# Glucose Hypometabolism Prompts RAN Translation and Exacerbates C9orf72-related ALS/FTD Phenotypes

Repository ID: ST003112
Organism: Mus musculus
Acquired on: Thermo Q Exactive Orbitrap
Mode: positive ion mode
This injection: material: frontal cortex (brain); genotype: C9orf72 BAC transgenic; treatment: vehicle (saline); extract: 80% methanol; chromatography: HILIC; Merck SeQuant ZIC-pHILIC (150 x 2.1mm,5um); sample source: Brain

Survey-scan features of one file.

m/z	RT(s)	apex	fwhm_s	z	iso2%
105.042	645	3.9e5	27	-	-
360.149	645	3.1e5	13	1	-
88.039	645	2.7e5	12	-	-
711.067	645	1.9e5	6	-	-
234.096	645	1.5e5	17	-	-
504.023	645	1.5e5	5	-	-
96.044	645	1.2e5	31	-	-
200.102	645	1.1e5	8	-	-
563.124	645	9.2e4	8	-	-
709.070	645	9.1e4	6	-	-
717.058	645	8.5e4	6	-	-
343.163	645	8.0e4	11	-	-
139.050	645	6.9e4	10	-	-
133.082	645	6.2e4	29	-	-
279.118	645	5.8e4	8	-	-
150.112	645	2.8e4	8	-	-
713.064	647	2.1e5	7	-	-
164.073	647	1.2e5	7	-	-
190.107	647	1.1e5	19	-	-
239.138	647	9.7e4	12	-	-
356.155	647	9.6e4	6	-	-
172.152	647	9.6e4	29	-	-
172.116	647	9.5e4	29	-	-
122.027	647	9.4e4	10	-	-
205.118	647	8.3e4	5	-	-
143.081	647	7.4e4	30	-	-
392.032	647	6.3e4	5	-	-
122.060	647	6.0e4	7	-	-
530.020	647	5.7e4	7	-	-
153.065	647	5.6e4	6	-	-
588.191	648	2.0e5	7	-	-
715.061	648	1.9e5	8	-	-
98.983	648	1.5e5	4	-	-
140.107	648	1.4e5	41	-	-
717.111	648	1.4e5	13	-	-
170.096	648	1.3e5	6	-	-
541.145	648	9.7e4	12	-	-
406.122	648	7.7e4	5	-	-
263.049	649	4.3e5	19	-	-
184.059	649	4.2e5	14	-	-
372.318	649	1.4e5	38	-	-
325.105	649	1.1e5	11	-	-
270.147	649	9.1e4	13	-	-
155.081	649	8.9e4	29	-	-
259.113	649	8.7e4	12	-	-
309.052	649	8.1e4	11	-	-
359.167	649	3.8e4	7	-	-
86.096	650	2.2e5	14	-	-
100.075	650	2.1e5	43	-	-
452.042	650	2.0e5	14	-	-
166.097	650	1.1e5	53	-	-
374.065	650	1.0e5	6	-	-
110.060	650	8.3e4	10	-	-
112.112	650	7.0e4	8	-	-
137.058	650	3.7e4	7	-	-
399.128	651	1.3e5	10	-	-
115.063	651	1.0e5	8	-	-
71.072	651	3.2e4	10	-	-
427.104	653	4.3e5	12	-	-
213.141	653	2.1e5	67	-	-
98.983	653	2.1e5	11	-	-
87.016	653	1.6e5	13	-	-
129.102	653	4.2e4	37	-	-
166.026	654	4.1e5	14	-	-
471.139	654	1.1e5	8	-	-
348.104	654	1.1e5	8	-	-
635.135	654	1.0e5	13	-	-
144.065	654	8.2e4	43	-	-
77.235	654	4.1e4	6	-	-
348.047	655	4.2e5	14	-	-
140.010	655	2.1e5	15	-	-
116.107	655	1.3e5	23	-	-
97.027	655	1.2e5	11	-	-
561.152	655	1.0e5	6	-	-
151.096	656	2.6e5	17	-	-
878.196	656	1.8e5	10	-	-
553.116	656	1.5e5	14	-	-
315.142	656	9.4e4	13	-	-
396.163	656	3.7e4	14	-	-
340.027	657	3.8e5	30	-	-
76.076	657	2.7e5	16	-	-
264.054	657	2.5e5	15	-	-
195.122	657	2.4e5	39	-	-
137.065	657	1.4e5	17	-	-
184.107	657	1.3e5	13	-	-
415.193	657	8.3e4	6	-	-
185.115	657	6.6e4	13	-	-
218.113	659	3.3e5	18	-	-
339.107	659	2.2e5	7	-	-
233.125	659	1.5e5	14	-	-
305.100	659	1.4e5	10	-	-
428.107	659	6.8e4	7	-	-
186.184	659	5.9e4	6	-	-
252.143	659	3.7e4	16	-	-
175.082	660	3.6e5	11	-	-
156.042	660	3.5e5	12	-	-
198.075	660	1.1e5	8	-	-
167.081	660	7.4e4	7	-	-
144.138	660	7.2e4	5	-	-
112.075	660	6.6e4	36	-	-
310.055	660	5.1e4	6	-	-
215.102	661	3.3e5	11	-	-
219.097	661	3.0e5	13	-	-
336.139	661	2.6e5	12	-	-
228.195	661	6.0e4	14	-	-
234.096	661	5.7e4	14	-	-
233.112	662	2.8e5	11	-	-
513.138	662	1.7e5	18	-	-
677.133	662	9.5e4	10	-	-
156.138	662	5.4e4	8	-	-
136.112	662	4.3e4	16	-	-
595.156	663	1.8e5	11	-	-
402.143	663	6.2e4	11	-	-
126.102	663	5.4e4	12	-	-
388.341	665	3.8e5	442	1	-
302.133	665	7.4e4	7	-	-
798.236	665	6.5e4	7	-	-
76.020	665	6.2e4	14	-	-
204.122	665	4.9e4	8	-	-
212.148	665	3.2e4	12	-	-
684.252	665	2.6e4	5	-	-
245.058	666	1.5e5	13	-	-
199.180	666	8.7e4	21	-	-
193.143	666	6.1e4	8	-	-
94.052	666	5.6e4	13	-	-
228.231	666	5.4e4	13	-	-
412.112	666	5.0e4	8	-	-
664.114	666	4.9e4	12	-	-
130.122	666	2.7e4	8	-	-
160.096	666	2.6e4	7	-	-
105.822	666	2.4e4	5	-	-
290.079	667	3.5e5	18	-	-
77.021	667	2.6e5	14	-	-
76.021	667	1.7e5	13	-	-
291.064	667	1.5e5	14	-	-
366.143	667	1.2e5	12	-	-
326.107	667	1.0e5	11	-	-
386.066	667	9.3e4	7	-	-
239.138	667	9.0e4	16	-	-
490.224	667	8.7e4	11	-	-
127.061	667	6.5e4	6	-	-
143.081	667	5.4e4	14	-	-
116.016	667	4.9e4	7	-	-
653.120	667	4.9e4	7	-	-
151.086	667	4.8e4	11	-	-
127.050	667	4.5e4	17	-	-
172.071	667	4.1e4	8	-	-
128.081	667	2.6e4	14	-	-
162.021	668	2.0e5	14	-	-
128.070	668	1.9e5	12	-	-
190.107	668	1.2e5	17	-	-
132.082	668	7.7e4	16	-	-
405.197	668	7.3e4	11	-	-
132.081	668	6.4e4	10	-	-
169.097	668	6.3e4	14	-	-
150.112	668	6.3e4	10	-	-
120.055	668	4.6e4	12	-	-
133.076	668	2.7e4	10	-	-
238.091	669	1.4e5	12	-	-
523.204	669	7.7e4	8	-	-
164.143	669	5.9e4	18	-	-
172.132	669	5.5e4	6	-	-
275.170	669	4.6e4	5	-	-
156.101	669	4.6e4	5	-	-
126.091	669	4.5e4	5	-	-
119.060	669	2.8e4	16	-	-
637.155	670	3.7e5	13	1	-
175.071	670	1.9e5	7	-	-
335.062	670	1.3e5	8	-	-
384.149	670	1.1e5	13	-	-
133.105	670	7.9e4	11	-	-
318.129	670	7.4e4	7	-	-
222.079	670	5.7e4	5	-	-
372.150	670	5.6e4	6	-	-
124.112	670	5.1e4	12	-	-
142.032	672	9.0e4	17	-	-
313.113	672	6.1e4	12	-	-
301.052	672	2.8e4	10	-	-
113.107	672	2.8e4	12	-	-
130.044	673	3.1e5	13	-	-
290.170	673	1.2e5	8	-	-
191.102	673	8.5e4	11	-	-
158.117	673	7.6e4	5	-	-
659.135	673	7.5e4	7	-	-
249.107	674	2.0e5	8	-	-
148.021	674	1.5e5	6	-	-
352.053	674	1.4e5	8	-	-
282.117	675	1.7e5	14	-	-
130.040	675	1.2e5	13	-	-
345.104	675	1.1e5	12	-	-
298.955	675	5.6e4	13	-	-
268.060	675	5.2e4	18	-	-
97.039	675	3.1e4	13	-	-
435.126	676	1.6e5	7	-	-
479.130	676	1.3e5	11	-	-
480.112	676	5.1e4	12	-	-
74.096	678	4.0e5	89	-	-
125.071	678	3.6e5	49	-	-
170.042	678	2.6e5	12	-	-
122.096	678	2.3e5	390	-	-
226.037	678	1.9e5	14	-	-
232.081	678	1.5e5	8	-	-
85.028	678	1.5e5	9	-	-
185.164	678	1.4e5	388	-	-
317.082	678	1.0e5	12	-	-
103.062	678	5.7e4	11	-	-
394.148	678	5.6e4	12	-	-
131.047	679	2.4e5	12	-	-
158.096	679	2.1e5	399	-	-
293.083	679	1.0e5	12	-	-
219.995	679	1.0e5	11	-	-
227.033	679	5.6e4	7	-	-
319.148	679	5.5e4	8	-	-
338.100	679	4.7e4	6	-	-
94.065	679	3.1e4	30	-	-
530.269	679	3.0e4	7	-	-
652.227	680	3.3e5	18	1	-
247.093	680	2.5e5	26	-	-
159.112	680	1.3e5	399	-	-
75.031	680	1.3e5	6	-	-
141.065	680	8.0e4	22	-	-
82.065	680	3.2e4	16	-	-
279.154	681	3.0e5	26	-	-
148.014	681	1.9e5	11	-	-
347.228	681	1.9e5	13	-	-
333.059	681	1.8e5	9	-	-
148.020	681	1.8e5	13	-	-
148.088	681	1.5e5	9	-	-
79.029	681	1.2e5	14	-	-
354.059	681	8.4e4	8	-	-
332.077	681	7.5e4	24	-	-
130.054	682	4.2e5	13	1	84
192.024	682	2.8e5	14	-	-
80.049	682	1.2e5	7	-	-
508.109	682	9.6e4	5	-	-
127.061	682	8.1e4	13	-	-
345.083	682	3.7e4	12	-	-
194.084	683	2.9e5	50	-	-
229.227	683	2.0e5	399	-	-
340.027	683	1.3e5	14	-	-
115.094	683	1.1e5	376	-	-
383.038	683	1.1e5	9	-	-
298.052	683	7.2e4	7	-	-
361.057	683	3.5e4	9	-	-
204.086	685	4.0e5	11	-	-
359.147	685	3.4e5	21	-	-
451.166	685	2.2e5	12	-	-
306.129	685	1.2e5	14	-	-
351.139	685	8.8e4	11	-	-
304.175	685	6.9e4	9	-	-
482.143	685	3.5e4	12	-	-
511.095	686	2.9e5	12	1	-
206.048	686	1.8e5	11	-	-
159.157	686	1.2e5	370	-	-
148.034	686	1.0e5	8	-	-
329.156	686	7.6e4	6	-	-
139.050	686	6.9e4	12	-	-
136.112	686	6.3e4	9	-	-
124.112	686	5.0e4	12	-	-
326.095	687	2.6e5	11	-	-
185.091	687	1.9e5	12	-	-
204.134	687	9.6e4	9	-	-
158.117	687	8.6e4	370	-	-
149.080	687	7.7e4	20	-	-
127.086	687	7.1e4	374	-	-
126.066	687	5.7e4	19	-	-
112.039	687	5.7e4	28	-	-
465.163	687	5.5e4	7	-	-
329.004	687	5.5e4	8	-	-
274.103	687	5.4e4	13	-	-
395.160	687	2.5e4	5	-	-
161.055	688	1.5e5	11	-	-
345.140	688	1.4e5	13	-	-
291.154	688	8.5e4	8	-	-
523.204	688	8.2e4	11	-	-
145.097	688	7.1e4	14	-	-
132.081	688	6.4e4	29	-	-
459.184	688	6.0e4	5	-	-
115.063	688	4.7e4	5	-	-
318.201	689	2.8e5	11	1	-
178.008	689	1.4e5	11	-	-
177.032	689	1.0e5	11	-	-
98.060	689	7.6e4	13	-	-
217.106	689	5.0e4	19	-	-
109.076	689	4.8e4	13	-	-
134.038	691	2.6e5	12	-	-
308.109	691	1.8e5	23	-	-
126.127	691	1.4e5	372	-	-
218.113	691	1.3e5	27	-	-
323.101	691	1.2e5	19	-	-
172.152	691	1.2e5	374	-	-
431.071	691	1.0e5	8	-	-
232.139	691	1.0e5	15	-	-
460.192	691	9.5e4	9	-	-
176.091	691	8.1e4	12	-	-
120.102	691	7.8e4	7	-	-
213.093	691	7.1e4	37	-	-
133.060	691	7.0e4	9	-	-
134.057	691	7.0e4	8	-	-
133.105	691	6.5e4	159	-	-
426.046	691	5.0e4	17	-	-
290.268	691	2.4e4	9	-	-
522.202	692	4.1e5	19	-	-
527.157	692	2.6e5	17	1	-
306.074	692	2.5e5	30	-	-
308.071	692	1.6e5	20	-	-
214.098	692	1.3e5	31	-	-
184.064	692	1.3e5	14	-	-
281.097	692	9.5e4	12	-	-
194.102	692	8.0e4	19	-	-
349.116	692	7.4e4	17	-	-
559.093	692	6.8e4	8	-	-
197.990	692	5.3e4	5	-	-
297.107	692	4.7e4	12	-	-
638.212	693	2.7e5	8	1	-
273.118	693	2.7e5	12	-	-
308.066	693	8.8e4	12	-	-
272.089	693	7.4e4	7	-	-
790.100	693	7.2e4	8	-	-
245.059	693	6.7e4	7	-	-
201.086	693	6.6e4	13	-	-
162.021	693	5.7e4	12	-	-
264.046	693	5.6e4	17	-	-
251.185	693	5.3e4	8	-	-
323.001	693	3.2e4	7	-	-
424.102	693	3.2e4	9	-	-
267.081	694	1.7e5	8	-	-
156.026	694	8.4e4	7	-	-
268.955	694	7.0e4	5	-	-
311.097	694	5.9e4	12	-	-
112.112	694	5.1e4	367	-	-
633.232	694	5.0e4	14	-	-
134.039	695	3.9e5	8	-	-
111.055	695	2.1e5	376	-	-
115.050	695	1.3e5	12	-	-
101.071	695	1.3e5	388	-	-
323.030	695	8.6e4	7	-	-
114.127	695	8.6e4	345	-	-
314.074	695	8.5e4	12	-	-
391.100	695	8.2e4	9	-	-
440.132	695	8.1e4	15	-	-
94.052	695	6.5e4	11	-	-
207.159	695	6.2e4	69	-	-
150.055	695	6.0e4	366	-	-
298.100	696	4.0e5	12	-	-
129.065	696	4.0e5	56	-	-
277.115	696	3.0e5	11	-	-
275.134	696	2.4e5	9	-	-
288.118	696	2.1e5	13	-	-
259.091	696	1.7e5	12	-	-
198.097	696	1.2e5	14	-	-
168.065	696	1.2e5	17	-	-
422.104	696	1.2e5	8	-	-
134.036	696	1.2e5	6	-	-
242.063	696	1.1e5	12	-	-
487.205	696	1.1e5	11	-	-
306.940	696	8.6e4	7	-	-
318.129	696	8.5e4	35	-	-
247.128	696	8.5e4	9	-	-
134.054	696	8.3e4	8	-	-
158.081	696	8.2e4	24	-	-
332.155	696	8.1e4	8	-	-
153.065	696	6.8e4	23	-	-
142.086	696	5.6e4	37	-	-
208.081	696	5.1e4	9	-	-
356.031	696	4.8e4	9	-	-
212.021	696	2.6e4	9	-	-
234.146	698	4.3e5	13	-	-
285.118	698	4.2e5	13	1	-
408.089	698	3.3e5	7	-	-
297.034	698	1.8e5	8	-	-
112.999	698	1.6e5	12	-	-
190.976	698	1.1e5	7	-	-
84.080	698	1.1e5	10	-	-
241.227	698	1.1e5	374	-	-
154.026	698	1.0e5	7	-	-
247.047	698	7.6e4	47	-	-
322.106	698	6.8e4	12	-	-
155.117	698	6.5e4	333	-	-
333.139	698	5.3e4	11	-	-
195.087	698	5.2e4	17	-	-
204.122	698	4.8e4	34	-	-
233.139	699	3.0e5	11	-	-
276.106	699	1.5e5	8	-	-
444.236	699	1.3e5	16	-	-
262.139	699	9.0e4	14	-	-
184.065	699	8.6e4	16	-	-
366.113	699	8.0e4	5	-	-
146.081	699	7.6e4	359	-	-
261.193	699	6.9e4	14	-	-
328.124	699	6.3e4	17	-	-
434.198	699	3.7e4	8	-	-
241.030	700	2.9e5	14	-	-
255.058	700	2.0e5	8	-	-
203.052	700	1.9e5	11	-	-
244.079	700	1.4e5	12	-	-
166.086	700	1.3e5	82	-	-
262.091	700	8.8e4	10	-	-
99.055	700	7.7e4	164	-	-
337.123	700	7.5e4	5	-	-
